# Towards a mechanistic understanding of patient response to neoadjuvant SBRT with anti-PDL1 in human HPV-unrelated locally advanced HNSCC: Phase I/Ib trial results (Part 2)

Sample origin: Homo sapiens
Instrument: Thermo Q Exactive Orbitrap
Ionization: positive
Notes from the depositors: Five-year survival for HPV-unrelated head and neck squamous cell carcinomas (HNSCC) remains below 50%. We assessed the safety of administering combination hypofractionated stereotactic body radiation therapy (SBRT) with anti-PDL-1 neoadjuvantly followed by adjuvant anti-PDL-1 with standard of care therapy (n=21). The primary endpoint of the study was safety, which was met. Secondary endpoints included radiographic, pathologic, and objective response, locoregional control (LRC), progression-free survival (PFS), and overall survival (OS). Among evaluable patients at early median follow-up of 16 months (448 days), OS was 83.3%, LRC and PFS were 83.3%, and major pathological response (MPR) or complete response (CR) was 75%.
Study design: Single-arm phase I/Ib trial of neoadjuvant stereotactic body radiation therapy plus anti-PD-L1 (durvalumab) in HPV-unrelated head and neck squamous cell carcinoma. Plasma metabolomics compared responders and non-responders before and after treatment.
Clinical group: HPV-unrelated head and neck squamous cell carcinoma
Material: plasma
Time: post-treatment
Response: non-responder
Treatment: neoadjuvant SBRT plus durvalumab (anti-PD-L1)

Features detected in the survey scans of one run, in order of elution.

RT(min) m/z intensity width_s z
2.04 450.320 5.6e4 2 -
2.04 432.310 3.4e4 2 -
2.04 287.065 1.6e4 2 -
2.04 759.632 1.1e4 5 -
2.04 788.670 8.1e3 5 -
2.04 743.575 7.6e3 3 -
2.04 707.541 7.4e3 3 -
2.04 766.539 5.7e3 3 -
2.05 332.331 6.3e4 2 1
2.05 279.093 5.2e4 2 -
2.05 510.354 2.9e4 4 1
2.05 467.347 1.1e4 2 -
2.05 761.303 9.0e3 2 -
2.06 426.357 3.0e5 2 1
2.06 283.237 2.0e4 2 -
2.06 378.240 1.3e4 2 -
2.06 559.260 5.9e4 2 1
2.06 792.588 9.6e3 5 -
2.07 113.071 2.4e4 1 -
2.07 591.316 1.9e4 2 1
2.07 144.933 1.1e4 9 -
2.07 818.604 5.3e3 4 -
2.08 326.378 1.9e4 2 -
2.08 277.200 5.9e3 4 -
2.08 225.196 3.8e4 2 -
2.08 112.021 8.9e3 4 -
2.08 354.284 3.9e3 2 -
2.09 593.332 7.1e4 2 1
2.09 194.154 1.3e4 2 -
2.09 830.565 8.4e3 8 -
2.09 745.556 6.2e3 5 -
2.09 824.503 4.9e3 3 -
2.10 158.154 2.4e5 2 -
2.10 209.153 7.8e4 2 1
2.10 371.326 4.3e4 2 -
2.10 284.331 2.0e4 5 1
2.10 145.024 1.0e4 4 -
2.10 874.522 6.3e3 3 -
2.11 432.237 1.3e5 2 1
2.11 437.193 5.7e4 2 -
2.11 460.269 2.2e4 2 -
2.11 186.009 9.5e3 4 -
2.11 849.525 8.1e3 4 -
2.11 299.182 7.6e3 4 -
2.11 873.523 5.4e3 4 -
2.12 286.143 1.4e5 2 1
2.12 104.107 2.4e4 3 -
2.13 263.081 4.7e4 2 -
2.14 300.289 7.0e3 2 -
2.14 415.211 2.0e5 2 1
2.14 281.138 1.0e4 4 -
2.15 113.071 7.2e4 2 -
2.15 81.045 7.0e4 2 -
2.15 97.076 2.9e4 2 -
2.15 95.060 2.2e4 2 -
2.15 438.196 1.1e4 4 -
2.15 80.049 1.1e4 2 -
2.15 119.085 1.1e4 4 -
2.15 76.039 9.2e3 2 -
2.15 143.974 7.7e3 2 -
2.15 212.201 1.0e5 2 -
2.15 453.166 1.9e4 4 -
2.16 820.490 2.7e4 14 -
2.16 844.489 2.0e4 7 -
2.16 278.247 1.8e4 2 -
2.16 428.373 1.6e4 3 -
2.16 795.574 6.3e3 9 -
2.17 129.958 1.1e4 3 -
2.17 307.187 1.1e4 2 -
2.17 85.084 5.0e3 2 -
2.19 113.071 4.5e4 2 -
2.19 872.521 1.4e4 16 -
2.19 874.520 1.1e4 3 -
2.19 845.493 1.1e4 6 -
2.19 829.553 7.3e3 3 -
2.19 769.592 5.2e3 3 -
2.20 105.042 2.1e5 7 -
2.20 104.107 2.1e4 3 -
2.20 144.930 1.3e4 4 -
2.20 822.497 1.2e4 2 -
2.20 131.956 1.1e4 10 -
2.20 846.494 1.0e4 6 -
2.20 848.520 8.9e3 2 -
2.20 360.362 8.4e3 4 -
2.20 756.551 7.9e3 3 -
2.21 140.082 2.4e5 3 -
2.21 113.071 9.6e4 2 -
2.21 81.045 7.7e4 2 -
2.21 179.092 5.1e4 2 -
2.21 95.060 1.8e4 2 -
2.21 166.097 1.4e4 3 -
2.21 125.071 1.1e4 2 -
2.21 144.923 7.2e3 3 -
2.22 281.164 3.9e4 2 -
2.23 846.503 7.5e3 3 -
2.25 280.263 4.2e4 2 -
2.25 327.213 7.1e3 4 -
2.26 253.227 2.3e4 3 -
2.26 429.372 2.2e4 7 -
2.26 145.033 1.6e4 5 -
